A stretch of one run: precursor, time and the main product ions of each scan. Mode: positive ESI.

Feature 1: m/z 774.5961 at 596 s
120.0897 19.2
156.1635 14.0
166.0909 17.9
177.0891 16.6
184.0729 36.0
185.9884 14.7
198.9707 15.3
203.1429 22.8
206.9784 16.2
219.1738 74.5
220.1766 22.6
221.0816 26.6
221.1884 21.9
222.2309 18.9
265.0857 20.8
267.0971 20.0
285.0957 24.3
293.1930 15.7
305.1873 15.7
306.1936 26.8
343.1698 15.7
366.2279 14.5
392.2730 17.4
447.3106 15.1
455.3088 17.0
498.3542 21.9
511.3552 100.0
512.3561 48.9
554.4078 14.3
555.4243 27.0
642.0515 14.3
672.5395 14.9
706.6751 15.5
771.5621 21.9
772.5347 25.5
772.5792 16.4

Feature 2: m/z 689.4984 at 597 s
113.1310 4.8
148.0773 5.2
149.1325 6.1
163.1110 6.5
228.0876 4.4
234.0792 4.8
239.0556 4.2
254.2728 6.0
283.2396 5.9
287.2694 6.5
323.1405 5.3
327.0235 6.2
353.1189 4.5
362.8017 4.6
393.3905 5.8
417.2286 4.5
425.0396 6.0
433.2957 4.4
465.2602 8.4
520.2873 5.3
572.4029 4.9
575.5056 5.2
577.3660 40.7
578.2673 7.2
578.3287 6.3
578.3818 16.6
578.5187 5.2
579.3428 5.1
579.3735 6.2
579.4299 5.2
604.4541 4.3
640.4219 5.0
672.5421 6.5
687.1380 6.2
687.5699 6.8
689.5004 100.0

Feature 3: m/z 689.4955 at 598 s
111.0766 5.6
148.1281 5.7
155.0116 3.4
175.1574 3.8
184.9520 4.0
243.2100 4.0
273.1887 3.3
281.1826 4.1
285.2200 5.1
322.2310 3.6
352.2865 3.1
377.1736 3.0
388.1515 3.6
407.3621 3.4
421.2950 3.2
436.9457 3.6
465.2404 9.6
466.2691 3.9
467.2636 4.6
515.2963 4.0
536.4354 4.1
548.2806 3.1
551.5400 4.3
577.3757 38.0
578.3712 17.5
579.3914 7.0
591.5086 3.3
621.9958 3.4
630.2632 4.4
634.4443 3.1
636.8072 3.3
643.4728 3.5
667.6424 5.8
679.4914 3.9
687.5049 5.4
689.4940 100.0

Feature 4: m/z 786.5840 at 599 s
133.1021 11.5
153.0838 4.2
164.0354 5.9
177.1615 8.2
184.0694 30.5
185.0813 6.9
187.1468 5.1
205.1313 3.9
275.2007 5.1
378.2823 4.0
399.3784 4.7
409.2589 6.5
414.2432 5.1
432.1975 6.5
452.0459 4.0
458.3215 5.4
461.2062 5.1
495.0971 6.1
507.1823 4.5
540.3512 4.1
548.3873 4.1
563.3260 4.5
575.4823 4.6
575.5288 4.6
607.0877 4.3
618.5271 4.5
641.9551 5.3
672.4473 10.6
674.4521 13.8
675.4965 4.8
740.5706 4.8
774.5869 5.0
782.8806 4.6
784.4846 18.4
784.5705 13.3
786.5850 100.0

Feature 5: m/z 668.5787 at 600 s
95.0894 14.8
107.0538 18.0
112.1083 9.6
124.0738 16.7
142.0911 10.1
151.0776 22.4
156.1427 11.7
167.0724 15.9
169.0460 18.8
169.0853 17.8
189.1342 9.8
195.0638 10.5
197.0727 11.1
221.0436 42.8
223.0588 12.9
224.0669 12.5
239.0533 22.1
241.0697 22.5
251.2054 13.7
259.2112 10.8
266.2516 12.1
276.2340 34.5
277.2179 17.1
294.2505 15.0
295.2466 10.4
312.2430 11.6
313.1376 10.2
330.2672 23.6
441.3881 10.7
480.3981 19.3
498.4081 26.2
650.4968 14.2
650.5705 100.0
651.5723 34.8
652.5806 10.9
668.5776 22.3

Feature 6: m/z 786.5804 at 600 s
115.9608 6.0
169.0495 3.8
173.0810 2.7
184.0721 7.3
184.0977 2.6
186.0747 3.9
189.1602 3.3
215.0706 2.5
304.9883 2.7
313.2760 2.6
318.2136 2.8
388.2371 2.7
410.3192 2.6
421.2117 2.5
456.9812 2.8
504.2556 4.8
509.1154 2.6
516.3247 2.8
533.2741 3.7
561.3242 3.4
562.3302 4.3
563.3431 5.9
575.5015 10.2
592.2737 2.5
616.5237 3.1
618.4402 3.2
669.4219 2.5
674.4548 20.4
675.0058 3.3
675.4689 4.0
676.3156 3.4
715.5043 3.5
784.1504 2.5
784.4833 5.1
784.5666 14.3
786.5897 100.0

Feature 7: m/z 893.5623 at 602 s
538.2477 4.2
539.2413 100.0
540.2462 37.7
541.2420 9.1
614.2408 4.7
615.2684 18.1
616.2762 5.9
893.5555 19.1

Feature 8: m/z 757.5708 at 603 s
109.1015 3.2
115.9950 2.9
120.0930 3.9
135.1224 3.5
184.0801 4.0
211.1112 3.1
215.0668 4.2
239.0912 4.6
247.2015 2.8
277.2234 3.8
288.8957 3.5
378.0730 3.8
398.3849 2.5
403.1744 3.0
419.2874 3.9
426.3445 4.4
431.2576 5.2
432.2426 6.2
434.3689 3.5
445.9344 2.8
500.2757 2.4
515.3813 13.3
533.3283 5.4
544.3615 3.2
545.3550 2.8
607.5959 2.8
624.2210 2.4
645.4503 12.9
647.4948 3.3
673.5125 3.9
690.5612 3.1
697.5200 3.3
715.1051 2.8
754.5344 2.8
755.5267 5.2
757.5702 100.0

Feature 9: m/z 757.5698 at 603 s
145.9714 5.9
156.1012 4.1
175.0432 4.3
184.0729 4.8
198.0748 3.3
238.0683 3.7
238.1837 3.1
239.0921 2.8
245.1624 2.7
301.1070 5.1
331.0155 4.6
335.1461 3.7
348.1237 3.1
377.2182 3.7
382.2491 3.7
403.2430 3.3
407.1029 3.8
410.4168 3.3
424.3714 3.7
432.1321 3.2
433.2353 3.2
463.2628 4.7
469.3354 3.5
515.3865 3.1
516.3905 4.9
538.4286 2.7
615.5515 4.5
617.5270 3.0
645.4401 13.7
646.4510 2.9
695.4834 2.9
715.6151 3.0
755.3128 3.0
755.4385 3.3
755.8756 3.5
757.5706 100.0

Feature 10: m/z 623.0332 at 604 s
165.0014 4.1
186.9585 4.5
262.2534 5.1
269.9344 4.8
280.2653 4.0
289.9347 5.0
291.9455 4.9
292.9183 5.4
298.2755 5.9
309.9576 5.8
311.9478 5.0
331.9555 10.9
333.9500 7.0
349.9668 7.2
351.9554 5.7
352.9520 7.9
353.9571 4.4
391.9740 6.2
393.9735 27.6
395.9778 6.3
413.9740 13.3
415.9801 5.3
455.9836 19.0
457.9791 6.2
475.9968 22.4
477.9919 33.2
494.0298 4.3
540.0058 100.0
541.0085 15.4
558.0145 26.7
608.5524 4.1
623.0308 94.1

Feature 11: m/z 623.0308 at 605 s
246.9213 6.5
262.2542 4.1
280.2829 5.1
287.9497 6.5
289.9415 6.0
291.9371 8.8
309.9530 4.0
329.9750 5.1
331.9511 8.1
333.9468 3.7
351.9638 5.9
352.9456 5.2
353.9476 4.4
393.9682 16.7
394.9717 4.5
413.9754 18.6
415.9784 6.1
455.9874 11.6
475.9895 20.8
477.9837 29.5
478.9735 4.7
540.0035 75.1
541.0162 4.4
542.0262 4.4
558.0156 27.1
559.0126 3.8
608.5612 4.0
623.0303 100.0

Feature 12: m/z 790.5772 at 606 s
117.0901 9.7
168.0665 11.1
172.0315 9.4
184.0673 9.2
194.0964 11.4
226.0060 7.4
229.1546 14.6
259.1996 10.5
269.1068 11.1
276.2292 8.9
280.2602 12.0
281.0974 7.2
362.1668 12.7
394.2553 10.0
465.2639 7.8
466.2344 7.1
469.2058 7.1
506.2764 14.1
523.4761 10.5
526.4044 10.3
543.1092 7.1
548.3891 23.4
575.5026 40.6
576.4838 7.1
577.5212 7.2
579.8851 7.9
605.4750 7.9
660.4444 8.4
678.4565 21.4
730.5201 7.3
731.5398 9.9
751.1149 8.9
786.5670 12.3
787.5698 21.9
788.5875 9.9
790.5839 100.0

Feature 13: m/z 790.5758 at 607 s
115.8968 5.2
116.0742 6.1
117.0693 5.6
161.1372 5.9
184.0757 8.3
239.0589 4.6
247.1673 5.6
263.2397 8.1
265.0984 9.4
274.0530 5.4
323.2296 8.5
329.3078 6.4
431.2695 5.0
440.2792 5.2
465.2584 5.0
509.1530 5.0
521.3021 5.3
536.3737 5.1
548.3890 5.2
549.3770 7.1
574.4449 6.2
575.5009 15.5
576.4845 8.1
577.3951 5.3
640.3494 4.8
640.5002 4.6
678.4626 11.5
679.4312 6.5
720.6240 4.9
731.5485 6.8
734.6379 7.5
741.4356 4.9
744.5088 8.4
786.5950 17.8
787.5946 14.2
790.5820 100.0

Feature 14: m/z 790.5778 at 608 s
164.9932 9.9
184.0643 8.0
185.1003 20.1
205.0885 8.5
239.2454 10.1
322.1646 14.3
352.2555 13.1
354.3091 11.4
378.2758 8.1
391.2495 7.4
408.2118 7.6
409.3222 8.7
434.1782 7.2
477.2937 7.4
488.3583 8.3
497.3778 7.7
498.3272 8.8
501.8657 8.4
549.3708 8.6
575.5076 8.1
576.5240 8.4
617.5034 9.0
621.9232 8.6
636.9359 8.8
648.6481 8.1
650.2435 11.3
675.4745 7.8
720.6227 8.8
722.6233 11.5
749.1872 7.7
754.5779 7.8
786.5934 13.4
787.5796 13.0
787.6245 11.2
788.5537 8.1
790.5791 100.0

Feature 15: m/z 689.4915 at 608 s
117.9602 17.1
167.9932 20.1
187.1555 14.1
190.9018 11.9
202.0925 13.7
215.0607 9.7
243.2090 19.1
245.1143 16.7
293.1753 12.3
295.0908 14.5
349.3033 10.5
385.2905 12.9
393.2512 10.1
393.3471 18.1
408.4215 15.5
411.1571 13.9
455.9747 11.9
465.2354 16.1
563.5040 10.1
565.5114 12.9
566.5266 16.1
575.5276 21.1
577.3636 49.1
579.3621 14.9
580.3871 18.5
582.9687 9.7
585.3793 15.7
593.3995 9.7
618.4797 11.7
634.4389 10.1
643.4244 11.1
649.4534 13.1
654.4957 9.3
686.5286 17.3
687.5336 19.5
689.4935 100.0

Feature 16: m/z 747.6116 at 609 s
109.1032 4.7
119.0876 4.3
158.0847 3.2
181.0870 3.8
184.0727 2.4
195.0037 33.3
197.1386 3.0
233.1480 3.4
243.2037 2.5
261.2214 2.5
291.2021 2.7
293.2269 6.6
338.2034 2.7
343.2128 2.6
359.2288 2.7
406.3611 2.4
410.3370 3.0
451.2714 2.8
490.3224 3.1
515.3096 4.0
521.3000 2.7
527.4434 3.9
549.8066 3.8
551.5090 6.5
559.4236 2.6
578.4020 4.2
589.4565 3.1
685.4924 7.6
685.5395 3.5
686.4257 3.1
686.4995 2.8
689.5140 2.8
744.4747 2.6
745.5757 3.1
745.6140 7.4
747.6118 100.0

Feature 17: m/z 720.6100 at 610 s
125.0918 12.6
148.0643 17.2
158.9901 14.0
170.0421 14.4
187.0834 12.6
187.8997 12.2
197.0514 9.1
197.0762 9.3
237.2177 13.0
240.0267 9.4
247.2888 11.2
249.1748 9.8
253.0500 8.6
321.2443 11.9
333.1457 11.6
335.1673 8.7
336.1552 10.8
354.2577 9.6
366.1946 9.1
385.3542 10.8
476.3496 9.3
497.2932 12.6
514.3349 10.0
520.3852 13.2
558.0704 14.7
605.5002 9.1
608.3654 9.4
623.5093 10.0
637.4629 9.8
660.0130 9.4
664.5642 11.4
717.0226 12.3
717.4319 13.3
717.5332 11.4
718.5381 31.4
720.6085 100.0

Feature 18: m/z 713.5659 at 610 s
109.0913 3.5
125.0437 3.3
125.0582 4.1
169.0506 3.6
181.0419 3.8
201.1620 4.2
262.2514 9.6
264.2367 3.2
269.2018 3.0
280.2652 10.5
281.2605 6.8
298.2751 4.2
317.0939 3.6
332.1879 3.8
365.2667 14.3
366.2641 5.3
389.2014 3.1
413.3672 3.8
415.2881 3.1
423.3521 3.3
433.2641 4.7
433.3065 36.4
434.3181 18.5
442.2342 3.1
461.2070 6.4
488.4625 3.3
653.5476 15.9
654.5673 6.4
655.5495 4.7
677.2933 3.4
692.6396 3.3
693.6570 6.2
694.6481 4.3
711.5384 3.2
711.6463 3.2
713.5649 100.0

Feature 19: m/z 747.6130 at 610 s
143.0669 3.0
163.1534 4.6
195.0022 39.8
197.0016 4.0
255.0691 3.3
270.2587 3.8
279.2613 4.4
293.2290 4.6
314.2791 4.6
320.1679 3.0
337.2704 5.7
339.2180 3.6
377.3228 5.3
423.0551 3.6
442.3937 3.5
519.1747 3.3
551.4822 3.5
551.5200 5.4
552.4914 4.4
562.9819 4.0
570.3375 4.5
592.2657 4.3
600.5533 3.1
633.4672 3.2
668.5461 3.3
669.5364 3.5
678.0582 3.9
685.4870 4.4
692.6016 4.1
704.9999 3.7
717.5475 5.1
728.5972 3.3
744.5440 6.0
745.5023 3.0
745.5939 7.3
747.6092 100.0

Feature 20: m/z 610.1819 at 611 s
124.0756 7.8
143.9868 6.3
149.0535 8.8
150.0445 7.8
163.0190 9.3
167.0539 7.7
207.0334 8.1
221.0854 21.7
224.0829 6.7
225.0416 10.9
239.0964 34.6
243.9548 8.5
267.0008 25.1
267.9894 8.2
268.9983 9.5
281.0539 12.3
283.0484 8.6
285.0122 39.4
286.0099 8.9
287.0101 7.7
299.0617 37.6
303.0585 6.4
326.9819 6.8
355.0690 100.0
356.0719 25.7
356.9622 6.7
357.0664 13.4
400.9806 8.4
415.0413 7.8
417.0367 6.6
419.0042 13.1
420.9063 6.4
473.1565 9.1
475.4341 8.2
578.1165 7.7
590.4241 8.2

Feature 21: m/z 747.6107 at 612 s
95.0875 14.5
110.0682 6.8
165.1631 5.7
195.0065 41.6
218.2020 8.0
219.2076 8.8
261.2432 6.6
273.1520 8.1
300.2748 7.0
303.2216 8.5
311.2650 5.9
315.1980 6.6
322.1677 5.7
325.2185 6.8
367.3338 10.5
377.3404 5.8
405.2230 12.8
409.3227 7.3
434.3023 8.3
451.2260 6.1
471.3144 6.0
489.3489 12.2
551.4992 6.0
573.3014 11.4
573.4807 6.1
575.3258 6.4
581.2092 7.3
609.4122 5.8
710.6918 6.8
744.2121 7.8
744.5345 9.5
744.8884 10.5
745.4930 9.7
745.5521 18.9
745.5957 10.7
747.6125 100.0

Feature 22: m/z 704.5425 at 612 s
109.0986 22.1
127.1081 20.8
155.0844 14.8
187.0154 15.6
188.1063 16.1
190.1219 70.4
194.1548 14.3
197.0834 16.9
201.1306 18.4
240.1424 27.8
245.1225 55.5
253.1532 15.2
276.1585 64.9
280.1569 15.0
286.1471 66.4
287.1441 17.3
304.1589 74.1
307.1304 14.8
322.1583 92.8
323.1678 32.8
350.1597 70.4
383.2201 17.6
431.3557 23.6
434.2953 56.5
435.2921 50.5
435.9549 15.0
462.2780 71.9
463.3021 14.8
480.2303 25.9
546.4238 16.9
589.4433 22.3
592.4116 16.9
639.4916 20.1
639.5278 16.1
686.5607 17.1
704.5340 100.0

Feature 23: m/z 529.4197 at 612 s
158.9919 3.4
296.0764 2.9
319.0532 5.7
338.9210 7.3
343.2673 7.0
358.2114 9.4
359.8077 6.7
363.1440 7.3
381.0100 5.5
444.8933 6.8
475.8457 6.9
497.3875 72.5
498.3996 26.3
499.3860 7.6
520.2347 7.2
520.6617 5.4
524.8523 3.3
525.6089 4.0
526.5256 5.8
527.2658 4.3
529.4158 100.0

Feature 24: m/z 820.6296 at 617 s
121.0970 12.7
140.0561 9.1
168.0776 14.3
182.1001 12.1
184.0790 11.0
244.0593 8.9
251.1678 8.8
298.0508 19.3
299.2563 12.0
344.7976 8.5
351.2379 9.2
384.8817 11.6
424.2810 8.5
486.4496 10.5
496.1151 11.6
505.1971 10.6
509.1795 11.0
528.2009 11.0
545.3913 9.1
561.3633 9.9
614.9506 13.2
617.4542 8.4
649.5153 13.2
654.9387 8.8
655.0031 9.1
655.5084 11.1
673.7334 9.1
734.5561 10.0
735.5790 9.4
754.5402 13.9
766.6579 9.6
776.6306 10.6
786.0115 8.5
817.6274 10.7
818.6296 9.5
820.6266 100.0

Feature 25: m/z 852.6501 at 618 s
96.0479 10.7
171.0580 13.8
193.1348 9.7
245.1366 10.3
277.0161 6.0
277.1440 6.8
322.1893 7.2
361.1533 7.4
367.2035 7.7
442.1811 7.5
509.2229 8.3
572.3159 8.0
579.3260 5.0
633.4813 9.5
639.4568 6.9
674.5811 6.5
677.5670 8.4
678.4540 10.9
683.4905 7.3
702.5444 6.3
713.5194 5.7
739.4523 8.0
749.5891 7.4
750.0639 5.0
783.5036 5.3
784.4493 6.3
785.5108 7.5
787.4874 5.5
788.6038 6.4
805.3729 8.2
817.0817 7.5
838.5005 6.5
848.5784 6.0
850.0608 5.8
851.0878 9.0
852.6565 100.0

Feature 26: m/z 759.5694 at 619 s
120.9672 14.3
156.0994 10.7
164.0114 9.9
195.0031 15.3
200.0093 12.8
217.1550 11.3
219.0576 9.7
229.1513 10.2
261.0511 8.2
272.9593 11.0
281.0492 11.0
351.1530 11.5
355.2489 10.5
414.0707 9.6
439.2026 7.9
439.2352 10.5
443.2513 7.6
457.7581 8.4
480.2399 7.7
495.2582 11.2
599.4908 22.4
605.4546 7.7
608.3792 10.4
615.5143 12.0
621.4912 23.3
640.9875 7.4
692.6166 8.6
694.4879 8.6
699.5547 9.5
701.5594 12.8
719.5457 8.1
720.6081 10.5
756.4933 23.1
756.9849 11.7
758.0019 13.2
759.5741 100.0

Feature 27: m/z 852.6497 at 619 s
146.9763 51.5
148.0658 85.9
277.0958 71.7
284.8695 50.5
311.1024 71.7
311.2007 56.6
317.2118 45.5
345.2390 59.6
365.1658 72.7
393.3936 62.6
415.1289 69.7
416.2217 35.3
503.3280 67.7
545.3517 34.4
563.4265 35.3
594.4561 52.5
607.0507 48.5
636.5168 58.6
647.4655 43.4
666.3356 35.3
685.4437 48.5
704.5883 35.3
717.4399 94.9
732.6481 96.0
748.5718 35.3
764.4963 68.7
769.5897 68.7
784.4626 100.0
784.5091 67.7
793.4590 52.5
795.0439 38.4
796.5783 59.6
819.1273 99.0
835.4108 64.6
850.0743 49.5
850.5673 69.7

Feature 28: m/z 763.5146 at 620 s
97.0754 14.0
100.0791 19.1
101.0717 100.0
102.0805 21.9
123.1129 11.5
164.0094 22.7
185.0689 13.7
198.9714 21.9
199.0608 11.7
216.9810 9.6
246.0036 11.8
263.9969 12.6
291.1922 10.3
335.2100 10.9
358.9985 12.6
361.1518 11.4
367.2404 10.3
499.9897 14.5
524.8044 17.8
589.3626 10.1
599.4404 10.6
599.5249 14.2
607.3792 10.7
621.4866 18.3
683.9708 10.1
695.4672 11.5
704.5734 13.2
704.6152 10.3
705.5815 21.4
719.4680 10.6
723.3497 12.5
732.5978 12.6
759.5688 11.0
760.4527 11.7
760.5344 12.3
761.5336 11.5

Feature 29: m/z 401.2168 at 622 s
100.9563 7.8
116.9715 13.1
118.9648 13.2
118.9841 9.5
197.0412 9.5
233.0528 13.9
233.1538 7.2
265.0213 8.6
266.0551 9.2
266.1008 7.3
266.1129 9.3
288.0893 9.4
295.1821 6.8
298.9752 11.9
306.0087 6.6
313.0159 8.5
319.9808 9.7
327.1528 8.9
328.0463 7.9
330.9832 9.1
336.6588 9.2
338.1525 11.6
343.2309 7.3
344.1989 6.3
344.6744 9.1
347.3437 13.5
349.9930 9.3
352.6819 100.0
353.1832 27.4
353.6782 47.2
354.1786 11.9
354.6836 8.2
355.9517 10.1
359.9850 11.3
379.2079 11.0
399.2303 9.7

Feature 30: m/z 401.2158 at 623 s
105.0657 6.9
115.9633 9.7
115.9882 15.1
116.9697 10.9
121.9540 8.2
138.0114 11.1
246.0870 9.8
249.0727 7.1
249.0978 11.2
251.0608 7.4
252.0471 6.8
258.0606 8.4
262.0604 9.4
264.1012 13.8
265.1017 17.8
271.1037 6.6
275.0417 8.6
279.0919 6.3
280.0850 11.9
291.0852 6.0
310.0381 8.4
315.2234 7.7
327.1341 7.7
345.6573 6.3
349.9810 13.6
352.6788 100.0
353.1795 12.2
353.6757 58.6
354.1769 9.4
354.6778 7.4
355.1817 19.3
399.3032 6.8

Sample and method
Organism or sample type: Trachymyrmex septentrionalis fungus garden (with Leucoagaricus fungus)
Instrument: maXis
Sample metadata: extract: dichloromethane-methanol 2:1; setting: North Carolina (colony collection site); method: UPLC C18 reversed phase, maXis Q-TOF, ESI positive; latitude and longitude as deposited: 34.58 N, 78.45 W; health: healthy; material: fungus garden
Study: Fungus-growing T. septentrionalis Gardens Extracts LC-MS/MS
